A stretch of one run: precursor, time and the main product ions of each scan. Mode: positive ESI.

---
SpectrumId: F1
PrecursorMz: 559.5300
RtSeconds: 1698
mass_to_charge: [263.3209, 280.1959, 311.3338, 321.3475, 412.3419, 416.7300, 475.0160, 503.3372, 504.4180, 524.4230, 541.4334, 542.5150, 549.7630, 550.9492]
ab: [24, 100, 4, 4, 4, 6, 4, 42, 7, 22, 20, 75, 4, 6]

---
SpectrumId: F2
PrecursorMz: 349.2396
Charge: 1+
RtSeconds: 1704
mass_to_charge: [149.0879, 191.1373, 195.1423, 205.1603, 233.1532, 247.1474, 251.2901, 265.1968, 289.1327, 302.2476, 313.2871, 318.2711, 331.3174, 332.3690]
ab: [52, 11, 18, 10, 63, 58, 33, 19, 10, 60, 10, 16, 100, 15]

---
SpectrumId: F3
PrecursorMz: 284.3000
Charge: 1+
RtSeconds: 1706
mass_to_charge: [142.0316, 150.1880, 153.0991, 157.1891, 185.2220, 199.2385, 200.2011, 214.2391, 228.1230, 247.2763, 248.2456, 249.2510, 266.2577, 267.1844]
ab: [3, 3, 3, 3, 3, 3, 5, 4, 4, 4, 38, 45, 62, 100]

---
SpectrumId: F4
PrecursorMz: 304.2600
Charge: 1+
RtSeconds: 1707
mass_to_charge: [129.1341, 190.2257, 229.1503, 234.2246, 243.2802, 244.1801, 248.2717, 258.3215, 259.1846, 268.2912, 269.3251, 272.7303, 286.3300, 287.2389]
ab: [7, 11, 9, 8, 8, 11, 13, 13, 10, 100, 21, 8, 33, 61]

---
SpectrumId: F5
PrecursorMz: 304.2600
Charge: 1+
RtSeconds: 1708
mass_to_charge: [113.1208, 168.1524, 170.0644, 192.1157, 203.8484, 220.1794, 224.0666, 233.2253, 248.1525, 268.2488, 269.1623, 285.1677, 286.2216, 287.1877]
ab: [10, 12, 9, 9, 10, 11, 13, 14, 19, 66, 10, 16, 10, 100]

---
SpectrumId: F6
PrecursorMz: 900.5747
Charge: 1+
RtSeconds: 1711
mass_to_charge: [283.0752, 509.2888, 553.8962, 565.2308, 601.8081, 621.4666, 630.0623, 640.6948, 641.5416, 675.2111, 840.8091, 844.4031, 883.1991, 891.9009]
ab: [35, 37, 62, 53, 36, 100, 40, 33, 25, 30, 33, 42, 70, 39]

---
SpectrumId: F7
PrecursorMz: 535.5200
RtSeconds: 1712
mass_to_charge: [245.1926, 256.1985, 263.1585, 280.2338, 281.0121, 299.0594, 433.2305, 434.2133, 445.5051, 490.3579, 503.0939, 517.5378, 519.0462, 526.9797]
ab: [7, 30, 7, 100, 21, 4, 6, 10, 4, 6, 45, 18, 88, 28]

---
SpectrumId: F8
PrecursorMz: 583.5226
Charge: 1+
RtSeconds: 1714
mass_to_charge: [147.1177, 284.2684, 331.1352, 337.0248, 338.0294, 339.0307, 377.0918, 393.0901, 394.0944, 395.0955, 470.1245, 471.1275, 526.1869, 527.1907]
ab: [4, 5, 9, 10, 14, 11, 4, 11, 19, 27, 9, 16, 24, 100]

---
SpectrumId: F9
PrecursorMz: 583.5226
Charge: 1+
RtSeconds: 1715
mass_to_charge: [219.1362, 331.1234, 377.1104, 433.1577, 439.6820, 462.0159, 525.2263, 526.2419, 527.2200, 528.1403, 560.1783, 565.5168, 566.4567, 574.4613]
ab: [4, 1, 6, 2, 2, 1, 4, 24, 100, 15, 1, 7, 9, 1]

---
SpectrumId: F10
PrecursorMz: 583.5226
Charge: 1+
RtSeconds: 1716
mass_to_charge: [219.1155, 331.1553, 377.1325, 433.1337, 470.2566, 471.1956, 512.4629, 525.1692, 526.1997, 527.1941, 528.1613, 548.3719, 565.5912, 566.5498]
ab: [2, 1, 3, 3, 1, 2, 3, 2, 24, 100, 11, 2, 4, 7]

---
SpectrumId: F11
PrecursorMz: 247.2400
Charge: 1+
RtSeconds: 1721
mass_to_charge: [81.1120, 109.0771, 121.0897, 135.1245, 137.1513, 149.1065, 151.1274, 163.1281, 163.8096, 165.1662, 177.1868, 191.1924, 205.2594, 219.2739]
ab: [15, 16, 44, 86, 15, 100, 27, 74, 7, 20, 57, 59, 14, 11]

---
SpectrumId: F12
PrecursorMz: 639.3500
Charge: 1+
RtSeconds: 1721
mass_to_charge: [331.1339, 337.0259, 338.0313, 377.0959, 387.1964, 393.0895, 394.0933, 395.0951, 433.1583, 471.1269, 526.1882, 527.1908, 582.2513, 583.2541]
ab: [5, 2, 2, 3, 4, 4, 8, 7, 7, 2, 13, 26, 24, 100]

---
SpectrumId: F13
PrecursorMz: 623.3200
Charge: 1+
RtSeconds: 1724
mass_to_charge: [147.1181, 148.1219, 189.1654, 239.0493, 245.0001, 295.1116, 296.1143, 377.0947, 378.0983, 379.1014, 433.1579, 434.1609, 435.1642, 623.3227]
ab: [3, 1, 1, 1, 1, 1, 1, 1, 2, 1, 9, 18, 10, 100]

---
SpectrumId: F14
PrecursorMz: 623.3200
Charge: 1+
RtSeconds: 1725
mass_to_charge: [242.2021, 272.1308, 335.1668, 336.1525, 337.2158, 361.0959, 417.1278, 433.1219, 434.1507, 435.1225, 510.1986, 511.1587, 566.3205, 567.2447]
ab: [5, 7, 5, 9, 8, 12, 67, 12, 18, 8, 16, 35, 25, 100]

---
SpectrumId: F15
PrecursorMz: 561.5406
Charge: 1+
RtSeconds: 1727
mass_to_charge: [245.2285, 263.2490, 280.2792, 281.2710, 282.3511, 283.3010, 353.2823, 421.3658, 487.2317, 505.3088, 526.6161, 543.4048, 544.3719, 545.4307]
ab: [6, 8, 100, 9, 33, 7, 4, 6, 4, 7, 6, 9, 22, 8]

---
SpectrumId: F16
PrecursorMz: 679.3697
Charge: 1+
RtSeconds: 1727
mass_to_charge: [351.1507, 400.2975, 433.1110, 459.4077, 491.3297, 505.4204, 567.4493, 616.2105, 619.7070, 621.4232, 623.4628, 650.0988, 661.4102, 662.4805]
ab: [15, 12, 15, 14, 45, 33, 13, 51, 33, 30, 60, 24, 60, 100]

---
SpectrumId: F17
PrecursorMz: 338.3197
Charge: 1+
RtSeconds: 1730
mass_to_charge: [151.0847, 184.0948, 198.1181, 223.2112, 226.0990, 240.1587, 289.2408, 294.2944, 296.2535, 302.2632, 303.2490, 306.2998, 320.3752, 321.2688]
ab: [5, 7, 10, 4, 4, 13, 6, 4, 5, 12, 50, 6, 49, 100]

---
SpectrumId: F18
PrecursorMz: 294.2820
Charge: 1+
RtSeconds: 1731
mass_to_charge: [142.0939, 156.1708, 170.0680, 184.1701, 196.1609, 198.1983, 224.0208, 238.2849, 245.2235, 259.2067, 263.3123, 265.3151, 276.2642, 277.1959]
ab: [10, 12, 15, 10, 12, 12, 8, 8, 22, 15, 24, 16, 52, 100]

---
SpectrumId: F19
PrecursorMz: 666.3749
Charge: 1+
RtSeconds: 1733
mass_to_charge: [213.1654, 215.1450, 223.0537, 241.1968, 243.1758, 271.2078, 279.1168, 311.2970, 335.1800, 433.1580, 453.1263, 509.1895, 565.2526, 621.3156]
ab: [1, 3, 3, 1, 1, 7, 9, 1, 11, 4, 6, 39, 16, 100]

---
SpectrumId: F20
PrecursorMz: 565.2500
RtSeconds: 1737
mass_to_charge: [179.0491, 215.1448, 223.0544, 271.2079, 279.1171, 282.2824, 299.3087, 310.3134, 327.3396, 335.1798, 377.0939, 453.1292, 509.1903, 565.2537]
ab: [17, 26, 31, 49, 60, 19, 23, 19, 26, 41, 13, 41, 100, 93]

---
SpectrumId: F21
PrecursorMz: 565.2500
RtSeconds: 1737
mass_to_charge: [215.1418, 241.2001, 271.1750, 279.1650, 281.3272, 282.3327, 283.3533, 284.3494, 309.3567, 335.2507, 453.1717, 509.2268, 547.5160, 548.3990]
ab: [3, 3, 11, 6, 7, 9, 4, 4, 7, 15, 7, 100, 5, 6]

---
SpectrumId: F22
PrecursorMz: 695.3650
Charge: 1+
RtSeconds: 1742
mass_to_charge: [233.2274, 311.2797, 328.8666, 349.3545, 358.1413, 433.6687, 610.3377, 620.0045, 639.5765, 675.2366, 677.3484, 678.3638, 683.9739, 686.5584]
ab: [14, 100, 16, 11, 13, 15, 20, 14, 11, 17, 15, 32, 57, 47]

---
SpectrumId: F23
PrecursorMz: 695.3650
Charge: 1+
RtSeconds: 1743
mass_to_charge: [233.1936, 271.0929, 291.2399, 300.3120, 311.2115, 328.9622, 532.4044, 610.4571, 639.4059, 649.2034, 677.4320, 678.2128, 683.9152, 686.5855]
ab: [12, 27, 16, 15, 100, 14, 11, 20, 12, 11, 34, 29, 55, 66]

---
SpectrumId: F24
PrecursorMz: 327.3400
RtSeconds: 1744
mass_to_charge: [174.9870, 230.8627, 250.9598, 251.9463, 255.1551, 256.0766, 257.2067, 268.9806, 271.2841, 285.2682, 291.2039, 295.2651, 309.2312, 310.2095]
ab: [9, 3, 100, 3, 28, 4, 3, 3, 3, 13, 4, 3, 30, 5]

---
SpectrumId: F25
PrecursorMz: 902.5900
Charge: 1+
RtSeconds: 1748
mass_to_charge: [235.1022, 503.1184, 523.6405, 565.3518, 585.4792, 603.6443, 622.3499, 631.7061, 671.8704, 763.0775, 839.6598, 846.6165, 884.4187, 885.4508]
ab: [12, 11, 17, 14, 10, 100, 10, 10, 22, 11, 27, 25, 24, 47]

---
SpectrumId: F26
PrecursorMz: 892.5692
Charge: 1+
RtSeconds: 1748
mass_to_charge: [93.8801, 133.0868, 158.0172, 256.2646, 283.2654, 284.2682, 285.2713, 305.3064, 393.0911, 525.1904, 581.2481, 637.3091, 804.2268, 892.5803]
ab: [6, 8, 6, 15, 30, 23, 12, 6, 8, 14, 100, 46, 7, 16]

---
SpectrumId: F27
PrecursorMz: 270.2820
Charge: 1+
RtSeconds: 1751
mass_to_charge: [158.1596, 172.2072, 185.1829, 210.2504, 213.2061, 214.2296, 215.1918, 216.1691, 234.2682, 238.2818, 253.2979]
ab: [100, 1, 1, 1, 2, 2, 27, 15, 5, 1, 6]

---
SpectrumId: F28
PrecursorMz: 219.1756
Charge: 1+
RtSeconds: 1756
mass_to_charge: [121.1510, 135.1474, 140.9973, 141.8843, 145.1920, 149.1357, 159.0867, 163.1407, 174.1025, 177.1399, 191.2427, 201.1591, 202.0112, 203.1655]
ab: [35, 44, 80, 3, 7, 36, 5, 11, 5, 8, 4, 36, 9, 100]

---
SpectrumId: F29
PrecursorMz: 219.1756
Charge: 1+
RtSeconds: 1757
mass_to_charge: [81.1133, 120.1318, 121.1398, 135.0837, 137.0563, 140.9839, 149.0816, 158.9111, 163.1603, 177.1344, 190.9842, 201.1307, 203.0995, 203.8322]
ab: [7, 4, 13, 29, 9, 49, 43, 9, 19, 8, 10, 18, 100, 6]

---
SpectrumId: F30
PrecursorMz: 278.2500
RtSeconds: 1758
mass_to_charge: [137.0595, 151.1876, 163.1426, 165.1314, 166.1381, 170.1637, 182.2237, 187.2166, 196.2009, 198.1359, 219.1989, 222.2468, 243.1998, 261.1956]
ab: [3, 5, 4, 4, 4, 4, 3, 4, 5, 5, 4, 5, 28, 100]

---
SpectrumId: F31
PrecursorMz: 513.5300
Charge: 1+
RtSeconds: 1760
mass_to_charge: [256.2581, 257.2286, 258.2264, 457.3101, 495.4450, 496.5144, 504.7756]
ab: [52, 100, 57, 1, 1, 1, 2]

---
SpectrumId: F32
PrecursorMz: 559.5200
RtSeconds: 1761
mass_to_charge: [119.1123, 250.2962, 261.9053, 311.2977, 333.7950, 396.8798, 416.3886, 430.4073, 479.6594, 524.4888, 525.4745, 542.4981, 552.4810, 559.5213]
ab: [7, 7, 7, 8, 7, 8, 17, 12, 7, 23, 10, 43, 7, 100]

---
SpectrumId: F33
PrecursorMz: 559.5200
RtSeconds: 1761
mass_to_charge: [280.1699, 402.3770, 412.4676, 416.4337, 430.4087, 433.0812, 444.3539, 487.4900, 507.5764, 523.4872, 524.5804, 541.4578, 542.4498, 559.5208]
ab: [18, 9, 7, 14, 6, 7, 6, 5, 8, 6, 34, 12, 100, 75]

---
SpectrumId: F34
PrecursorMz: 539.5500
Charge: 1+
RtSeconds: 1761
mass_to_charge: [149.0458, 256.2657, 257.2689, 258.2719, 270.2786, 282.2801, 283.2863, 284.2971, 300.0629, 301.0239, 332.9762, 377.3079, 382.1645, 530.7999]
ab: [2, 94, 14, 6, 2, 3, 4, 100, 2, 1, 1, 4, 2, 2]

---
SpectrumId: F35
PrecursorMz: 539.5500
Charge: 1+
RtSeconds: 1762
mass_to_charge: [256.2368, 257.2008, 258.2247, 270.2142, 282.2689, 283.2404, 284.2301, 284.8961, 467.3753, 521.4476, 522.2386]
ab: [74, 12, 6, 2, 14, 27, 100, 5, 2, 2, 2]

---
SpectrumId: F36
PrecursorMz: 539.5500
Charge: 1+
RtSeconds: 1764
mass_to_charge: [256.2776, 257.2514, 258.2554, 270.3180, 282.2994, 283.3321, 284.3078, 285.3122, 467.4611, 521.4371, 522.2789]
ab: [70, 11, 5, 1, 14, 23, 100, 1, 1, 2, 2]

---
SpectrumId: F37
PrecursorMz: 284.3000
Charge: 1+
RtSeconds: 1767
mass_to_charge: [97.0849, 143.0870, 150.1939, 152.1714, 153.1638, 164.1784, 165.1927, 171.1710, 227.2083, 247.1871, 248.2246, 249.1914, 266.2431, 267.2356]
ab: [3, 3, 3, 3, 3, 4, 3, 4, 3, 5, 24, 54, 61, 100]

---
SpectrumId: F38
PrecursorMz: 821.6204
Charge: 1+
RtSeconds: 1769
mass_to_charge: [256.2230, 386.3194, 521.5895, 522.5914, 547.6162, 548.5525, 549.5231, 550.6147, 565.5101, 566.5251, 586.5303, 604.1563, 766.4707, 804.4982]
ab: [82, 17, 16, 23, 16, 21, 53, 100, 26, 38, 20, 16, 24, 24]

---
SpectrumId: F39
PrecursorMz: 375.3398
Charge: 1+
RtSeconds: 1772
mass_to_charge: [151.1089, 263.0635, 319.0854, 320.0760, 329.2166, 357.2804, 358.3674, 359.4073, 375.3365]
ab: [1, 2, 40, 2, 1, 3, 1, 4, 100]

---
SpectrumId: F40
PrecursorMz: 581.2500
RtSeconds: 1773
mass_to_charge: [147.1182, 189.1656, 239.0490, 295.1125, 337.0266, 393.0903, 469.1225, 525.1850, 526.1880, 581.2484]
ab: [1, 1, 1, 1, 6, 15, 5, 49, 1, 100]

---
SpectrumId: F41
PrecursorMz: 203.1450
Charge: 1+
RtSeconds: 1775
mass_to_charge: [71.0511, 133.1511, 135.1367, 139.0505, 145.1413, 147.1430, 157.1294, 161.1521, 162.1007, 171.1255, 175.2158, 185.0894, 186.1674]
ab: [4, 56, 17, 7, 14, 58, 39, 100, 10, 28, 49, 42, 6]

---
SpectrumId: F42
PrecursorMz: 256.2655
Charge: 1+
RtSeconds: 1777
mass_to_charge: [71.1010, 71.9979, 100.1041, 102.1379, 149.1573, 167.1225, 172.0708, 186.1279]
ab: [61, 25, 64, 99, 100, 20, 56, 99]

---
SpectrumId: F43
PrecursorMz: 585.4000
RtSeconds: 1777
mass_to_charge: [163.1133, 164.1166, 219.1762, 220.1796, 221.1827]
ab: [4, 3, 85, 100, 42]

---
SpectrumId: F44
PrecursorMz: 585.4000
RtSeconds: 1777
mass_to_charge: [203.1684, 204.1836, 205.1858, 219.1352, 220.1396, 221.1324, 455.3213, 456.2546, 511.3529, 512.2126, 567.0942, 568.2615]
ab: [1, 2, 1, 80, 100, 46, 2, 2, 1, 4, 1, 3]

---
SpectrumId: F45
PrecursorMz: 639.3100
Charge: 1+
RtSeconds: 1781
mass_to_charge: [331.1331, 337.0291, 369.1835, 377.0940, 387.1966, 393.0899, 394.0940, 395.0954, 433.1581, 526.1880, 527.1911, 582.2511, 583.2542, 639.3177]
ab: [12, 2, 3, 5, 11, 4, 6, 6, 16, 10, 24, 21, 100, 19]

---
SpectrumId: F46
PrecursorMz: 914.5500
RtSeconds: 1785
mass_to_charge: [197.1237, 278.3058, 485.2755, 621.5698, 658.2896, 659.3715, 680.1283, 741.5823, 782.9740, 855.2263, 858.3540, 878.4868, 897.5599, 904.7358]
ab: [33, 35, 54, 88, 59, 90, 31, 55, 92, 33, 59, 57, 100, 60]

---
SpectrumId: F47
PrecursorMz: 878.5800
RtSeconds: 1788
mass_to_charge: [563.4062, 577.8032, 578.5762, 579.6923, 596.3785, 605.6881, 606.7894, 621.4064, 622.4817, 623.4712, 738.6154, 822.6411, 851.4528, 861.7256]
ab: [8, 11, 17, 18, 9, 35, 8, 13, 46, 100, 8, 8, 8, 14]

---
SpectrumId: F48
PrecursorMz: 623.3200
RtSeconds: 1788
mass_to_charge: [147.1182, 433.1579, 434.1614, 435.1646, 623.3229]
ab: [1, 4, 7, 4, 100]

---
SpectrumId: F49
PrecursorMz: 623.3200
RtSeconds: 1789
mass_to_charge: [272.1649, 335.1305, 336.1632, 337.2436, 361.1880, 417.1587, 433.1852, 434.1418, 435.1618, 510.2366, 511.1962, 566.2877, 567.2523, 623.3281]
ab: [6, 6, 8, 7, 6, 37, 18, 33, 11, 20, 30, 29, 100, 96]

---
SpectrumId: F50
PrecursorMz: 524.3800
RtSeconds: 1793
mass_to_charge: [184.0624, 239.0107, 256.2467, 413.0792, 469.1347, 469.7785, 506.4014, 507.4216]
ab: [10, 3, 3, 3, 100, 5, 40, 3]

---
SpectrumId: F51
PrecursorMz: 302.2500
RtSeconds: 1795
mass_to_charge: [158.1142, 177.1041, 179.1768, 195.0739, 217.0980, 227.2057, 228.1321, 245.2632, 260.1723, 273.2758, 274.2375, 284.3026, 285.2855, 299.0441]
ab: [29, 11, 14, 41, 22, 30, 14, 13, 14, 42, 23, 100, 40, 28]

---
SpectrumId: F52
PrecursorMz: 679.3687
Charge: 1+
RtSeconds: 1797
mass_to_charge: [337.3455, 366.2303, 398.3417, 423.4501, 503.2791, 505.4991, 581.4813, 621.4370, 622.3577, 623.4250, 632.6440, 635.5451, 661.4437, 662.4925]
ab: [6, 6, 5, 7, 4, 10, 5, 100, 8, 13, 5, 7, 14, 15]

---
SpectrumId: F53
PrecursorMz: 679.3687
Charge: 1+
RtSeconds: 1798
mass_to_charge: [365.6572, 398.2654, 422.1134, 461.3188, 491.3974, 505.4529, 551.6776, 621.3477, 622.3847, 623.4903, 629.7230, 661.4020, 662.5193, 668.2097]
ab: [3, 5, 5, 8, 5, 11, 4, 100, 5, 7, 4, 8, 10, 5]

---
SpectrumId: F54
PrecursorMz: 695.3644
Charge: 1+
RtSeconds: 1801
mass_to_charge: [311.3465, 407.4380, 440.3700, 502.9600, 548.8767, 554.7523, 621.6118, 637.4711, 639.1954, 650.6974, 662.9034, 677.6445, 684.2227, 686.6360]
ab: [44, 32, 87, 43, 33, 40, 51, 36, 89, 43, 41, 66, 41, 100]

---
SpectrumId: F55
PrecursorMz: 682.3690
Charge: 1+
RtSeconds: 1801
mass_to_charge: [311.3007, 393.0904, 525.1843, 581.2481, 637.3113]
ab: [1, 3, 13, 100, 62]

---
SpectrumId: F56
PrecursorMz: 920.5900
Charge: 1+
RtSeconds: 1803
mass_to_charge: [283.3058, 284.2984, 581.2764, 582.3298, 583.2368, 616.8289, 637.3447, 638.3607, 639.4259, 676.5277, 720.3696, 878.3022, 902.6204, 903.6307]
ab: [3, 2, 6, 6, 3, 1, 63, 86, 100, 1, 1, 4, 5, 15]

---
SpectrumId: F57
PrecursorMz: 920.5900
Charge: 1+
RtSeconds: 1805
mass_to_charge: [265.1749, 357.7745, 423.8715, 574.3721, 581.5310, 582.3104, 583.3184, 637.3544, 638.4263, 639.3871, 649.5326, 667.5465, 902.3468, 903.7913]
ab: [2, 2, 1, 2, 2, 3, 2, 62, 100, 92, 2, 2, 2, 15]

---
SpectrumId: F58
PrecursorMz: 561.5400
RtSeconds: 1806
mass_to_charge: [263.2797, 282.2908, 305.7468, 418.0356, 435.2736, 477.2178, 487.3879, 495.4899, 501.5780, 505.3056, 506.1883, 526.4894, 543.4066, 544.3798]
ab: [13, 100, 13, 10, 16, 10, 8, 10, 9, 12, 12, 20, 47, 44]

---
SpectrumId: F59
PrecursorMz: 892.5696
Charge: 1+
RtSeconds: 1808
mass_to_charge: [102.9147, 169.0951, 198.0662, 256.2665, 337.0244, 366.0676, 385.9722, 393.0923, 406.2710, 525.1862, 526.1768, 565.2989, 581.2483, 637.3107]
ab: [1, 1, 2, 12, 2, 1, 1, 5, 2, 20, 2, 1, 100, 36]

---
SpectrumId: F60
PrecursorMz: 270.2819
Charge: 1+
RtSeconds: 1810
mass_to_charge: [113.1299, 141.1552, 158.1019, 158.8629, 195.1527, 209.2133, 210.1731, 227.1604, 235.1878, 238.2021, 252.2926, 253.2114]
ab: [1, 1, 100, 3, 1, 2, 2, 1, 4, 1, 18, 23]

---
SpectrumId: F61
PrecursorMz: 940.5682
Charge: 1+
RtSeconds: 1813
mass_to_charge: [227.1410, 320.7320, 370.2684, 623.0761, 648.3839, 654.6345, 659.3007, 770.8341, 810.8232, 869.1777, 878.5187, 896.3704, 898.4948, 924.6437]
ab: [100, 51, 58, 69, 49, 74, 36, 69, 51, 50, 38, 95, 89, 41]

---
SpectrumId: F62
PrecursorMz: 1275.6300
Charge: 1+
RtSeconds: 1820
mass_to_charge: [469.2304, 470.2527, 471.2029, 525.2989, 526.3729, 527.3353, 581.3058, 582.2738, 583.3619, 637.4257, 638.4099, 639.3881, 640.9337, 641.9395]
ab: [2, 2, 3, 10, 12, 3, 40, 37, 18, 49, 100, 56, 2, 1]

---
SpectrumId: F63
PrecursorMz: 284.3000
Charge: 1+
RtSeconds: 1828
mass_to_charge: [149.0762, 150.0651, 164.1060, 178.2140, 185.1611, 213.1484, 227.1099, 228.1922, 247.2597, 248.2125, 249.1945, 265.2560, 266.2036, 267.2334]
ab: [4, 4, 4, 3, 3, 4, 4, 5, 9, 51, 47, 3, 100, 99]

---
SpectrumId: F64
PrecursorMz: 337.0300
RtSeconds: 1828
mass_to_charge: [83.0946, 141.0444, 150.9746, 159.0713, 162.9979, 174.9555, 181.0144, 220.9944, 227.0291, 239.0660, 254.9760, 257.0406, 306.9919, 319.1973]
ab: [56, 45, 12, 28, 100, 33, 8, 14, 19, 36, 27, 8, 17, 8]

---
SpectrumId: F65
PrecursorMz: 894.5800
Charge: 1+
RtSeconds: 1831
mass_to_charge: [257.1407, 301.7316, 582.1271, 637.6799, 638.4548, 639.3589, 641.0491, 660.4498, 789.3036, 798.6337, 866.7678, 876.3740, 877.5981, 882.9919]
ab: [1, 2, 2, 17, 61, 100, 1, 2, 3, 2, 2, 4, 3, 2]

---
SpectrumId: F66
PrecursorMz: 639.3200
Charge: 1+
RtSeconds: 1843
mass_to_charge: [337.0269, 338.0305, 339.0327, 393.0905, 394.0937, 395.0957, 471.1290, 525.1844, 526.1880, 527.1910, 581.2471, 582.2520, 583.2545, 639.3179]
ab: [3, 3, 2, 5, 7, 5, 2, 2, 14, 25, 2, 29, 100, 20]

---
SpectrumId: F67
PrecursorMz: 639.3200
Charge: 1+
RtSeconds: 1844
mass_to_charge: [525.1797, 526.2220, 527.2365, 581.4338, 582.3453, 583.2504, 583.9688]
ab: [1, 3, 3, 12, 84, 100, 4]

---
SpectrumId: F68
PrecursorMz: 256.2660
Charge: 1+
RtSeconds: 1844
mass_to_charge: [83.0336, 97.0926, 100.1072, 102.1010, 116.1332, 123.0975, 141.1727, 171.1465, 219.2281]
ab: [22, 25, 12, 100, 31, 12, 16, 6, 14]

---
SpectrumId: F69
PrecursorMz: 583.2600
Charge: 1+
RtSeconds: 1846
mass_to_charge: [147.1182, 239.0489, 240.0526, 337.0264, 338.0299, 339.0317, 393.0900, 394.0933, 395.0950, 470.1245, 471.1278, 526.1883, 527.1908, 583.2538]
ab: [2, 2, 1, 7, 8, 7, 7, 15, 16, 4, 7, 16, 53, 100]

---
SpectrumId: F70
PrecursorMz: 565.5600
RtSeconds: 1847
mass_to_charge: [134.9977, 215.1446, 223.0546, 241.0635, 271.2099, 279.1159, 282.2809, 297.1280, 299.3048, 310.3118, 327.3425, 377.0980, 453.1229, 509.1954]
ab: [7, 12, 15, 9, 13, 13, 33, 100, 14, 37, 8, 15, 12, 24]

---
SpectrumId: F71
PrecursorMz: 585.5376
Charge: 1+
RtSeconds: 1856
mass_to_charge: [219.2214, 220.2346, 304.2199, 395.3212, 473.1161, 525.3184, 527.1979, 528.2873, 529.2544, 563.8526, 567.4332, 568.5269, 576.3463, 577.2969]
ab: [13, 7, 17, 5, 7, 7, 6, 42, 100, 9, 19, 13, 7, 5]

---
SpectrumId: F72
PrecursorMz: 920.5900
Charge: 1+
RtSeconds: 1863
mass_to_charge: [282.2496, 283.3461, 581.4718, 582.4296, 583.4006, 637.3300, 638.3230, 639.4302]
ab: [1, 1, 2, 4, 5, 28, 87, 100]

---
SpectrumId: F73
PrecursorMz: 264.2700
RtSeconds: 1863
mass_to_charge: [97.0426, 111.0697, 123.1502, 135.1216, 136.0396, 137.1231, 139.0987, 149.0569, 151.1834, 153.1837, 163.2062, 191.1924, 209.1375, 247.2650]
ab: [3, 15, 8, 10, 3, 9, 4, 18, 10, 3, 7, 7, 3, 100]

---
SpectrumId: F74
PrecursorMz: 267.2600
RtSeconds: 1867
mass_to_charge: [71.0775, 114.1156, 136.1810, 140.1124, 141.1588, 150.1662, 154.1310, 163.2097, 168.2184, 178.1760, 179.2101, 247.3021, 248.2994, 249.2483]
ab: [5, 4, 4, 7, 5, 10, 4, 6, 7, 6, 4, 12, 37, 100]

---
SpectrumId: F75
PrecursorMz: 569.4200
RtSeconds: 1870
mass_to_charge: [288.2225, 401.4186, 427.9854, 429.0181, 441.5359, 451.7986, 457.0888, 509.5851, 513.3398, 524.7012, 535.6595, 551.4580, 552.4629, 553.4542]
ab: [100, 3, 8, 16, 7, 4, 7, 3, 16, 7, 4, 23, 10, 5]

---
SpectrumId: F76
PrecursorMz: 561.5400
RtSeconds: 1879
mass_to_charge: [349.3764, 413.2826, 441.2850, 457.5457, 458.2115, 497.3163, 505.2565, 523.7982, 526.5886, 543.0472, 543.6715, 544.6980, 552.7185, 561.5441]
ab: [5, 3, 4, 4, 5, 4, 5, 5, 9, 3, 18, 16, 17, 100]

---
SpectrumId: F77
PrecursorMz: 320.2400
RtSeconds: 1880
mass_to_charge: [166.0514, 206.1909, 215.1160, 223.0781, 235.2295, 262.9992, 264.0297, 264.9410, 274.1931, 281.9920, 302.3098, 303.1464, 311.1720, 313.3726]
ab: [14, 19, 16, 12, 14, 74, 90, 31, 16, 15, 100, 92, 13, 13]

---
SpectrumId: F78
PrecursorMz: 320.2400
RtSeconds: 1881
mass_to_charge: [206.1037, 214.1354, 223.1874, 252.1884, 263.1316, 264.0994, 292.2687, 301.2615, 302.1808, 303.1776, 311.2628, 314.0977, 317.2906, 318.1348]
ab: [6, 9, 6, 8, 19, 44, 9, 6, 100, 13, 6, 13, 15, 16]

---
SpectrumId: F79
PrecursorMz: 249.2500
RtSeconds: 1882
mass_to_charge: [81.0992, 82.0856, 121.1143, 122.1259, 135.1667, 136.1112, 137.0608, 149.1335, 150.1814, 151.1886, 164.1847, 165.1448, 178.2093, 192.2168]
ab: [17, 16, 20, 59, 27, 100, 45, 23, 78, 83, 34, 23, 19, 39]

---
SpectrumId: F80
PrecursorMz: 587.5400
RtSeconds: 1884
mass_to_charge: [306.0477, 445.7824, 531.3249, 535.4631, 542.7456, 543.4082, 552.1760, 555.4092, 560.5172, 569.5504, 570.3764, 572.8873, 578.3069, 579.1602]
ab: [65, 45, 39, 24, 31, 36, 55, 24, 34, 100, 63, 24, 37, 24]

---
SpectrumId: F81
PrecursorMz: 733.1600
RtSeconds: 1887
mass_to_charge: [179.0522, 184.0750, 223.2034, 242.2983, 349.9189, 375.0275, 435.8358, 451.2416, 452.2456, 592.3242]
ab: [6, 100, 6, 6, 6, 6, 6, 14, 13, 8]

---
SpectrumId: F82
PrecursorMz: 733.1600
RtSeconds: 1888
mass_to_charge: [184.0820, 184.9709, 451.2980, 452.1693, 545.3980, 592.3842, 593.3190, 604.4005, 630.5039, 673.5358, 677.4497, 702.8693, 715.3744, 724.3833]
ab: [15, 3, 16, 16, 3, 100, 2, 17, 2, 9, 3, 3, 7, 2]

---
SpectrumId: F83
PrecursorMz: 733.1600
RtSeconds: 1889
mass_to_charge: [184.1174, 451.2839, 452.2725, 545.4478, 591.4129, 592.4764, 593.1398, 604.4080, 672.6016, 673.4971, 677.3716, 706.4331, 715.4272, 716.3948]
ab: [14, 24, 19, 4, 4, 100, 3, 19, 6, 4, 4, 3, 11, 4]

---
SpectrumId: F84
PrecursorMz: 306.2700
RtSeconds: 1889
mass_to_charge: [92.9850, 106.9893, 306.2687]
ab: [3, 4, 100]

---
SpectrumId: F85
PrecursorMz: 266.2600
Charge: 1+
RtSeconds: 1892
mass_to_charge: [81.0679, 95.0750, 97.0884, 109.0482, 111.1127, 121.0652, 137.1587, 149.1042, 150.1965, 151.1815, 164.1691, 177.0740, 247.1814, 248.1878]
ab: [6, 12, 8, 8, 7, 5, 6, 7, 5, 7, 5, 5, 45, 100]

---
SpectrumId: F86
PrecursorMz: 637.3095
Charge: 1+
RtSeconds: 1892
mass_to_charge: [147.1180, 239.0486, 295.1121, 337.0266, 356.2059, 393.0901, 469.1227, 525.1848, 581.2485, 637.3113]
ab: [1, 1, 1, 5, 2, 14, 3, 33, 100, 18]

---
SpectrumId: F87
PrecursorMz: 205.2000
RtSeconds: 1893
mass_to_charge: [79.1081, 95.0337, 107.0744, 109.1126, 121.0928, 123.0711, 135.0647, 137.1719, 149.1121, 163.1482, 177.1146]
ab: [1, 13, 22, 23, 65, 24, 100, 3, 86, 25, 9]

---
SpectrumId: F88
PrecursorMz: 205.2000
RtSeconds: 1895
mass_to_charge: [109.0700, 111.1484, 121.0874, 123.1037, 135.1013, 137.1798, 149.0732, 150.0196, 163.1934, 177.1985]
ab: [29, 2, 61, 26, 100, 4, 75, 2, 38, 8]

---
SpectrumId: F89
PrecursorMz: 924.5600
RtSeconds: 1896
mass_to_charge: [522.7534, 566.3987, 613.2538, 641.2006, 642.5200, 643.4195, 706.8419, 732.7128, 755.5653, 780.5365, 783.8893, 823.4657, 872.7148, 914.4739]
ab: [6, 7, 9, 6, 14, 100, 9, 14, 4, 7, 8, 9, 17, 18]

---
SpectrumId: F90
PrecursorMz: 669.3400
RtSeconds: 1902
mass_to_charge: [181.0277, 189.0328, 227.0488, 245.0960, 283.1120, 313.1228, 339.1754, 353.1914, 369.1861, 383.2017, 501.1486, 557.2113, 613.2745, 669.3373]
ab: [23, 3, 4, 9, 13, 32, 3, 3, 100, 4, 4, 49, 79, 34]

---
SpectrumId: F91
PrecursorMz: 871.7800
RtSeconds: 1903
mass_to_charge: [435.2910, 485.5663, 588.7253, 589.5720, 590.4032, 682.4009, 709.5967, 723.5597, 773.8396, 808.0959, 828.4047, 841.1041, 849.0104, 854.4431]
ab: [14, 18, 28, 17, 43, 17, 20, 17, 38, 43, 20, 23, 25, 100]

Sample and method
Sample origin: Mus musculus
Mass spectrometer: LTQ Orbitrap Velos
Study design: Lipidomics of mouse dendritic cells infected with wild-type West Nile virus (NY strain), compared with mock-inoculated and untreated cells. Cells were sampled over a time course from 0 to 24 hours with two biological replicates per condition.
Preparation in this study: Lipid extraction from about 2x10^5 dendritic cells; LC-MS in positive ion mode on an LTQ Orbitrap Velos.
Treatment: mock inoculum
Method: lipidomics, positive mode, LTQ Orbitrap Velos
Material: dendritic cells
Time: 24 h
Title: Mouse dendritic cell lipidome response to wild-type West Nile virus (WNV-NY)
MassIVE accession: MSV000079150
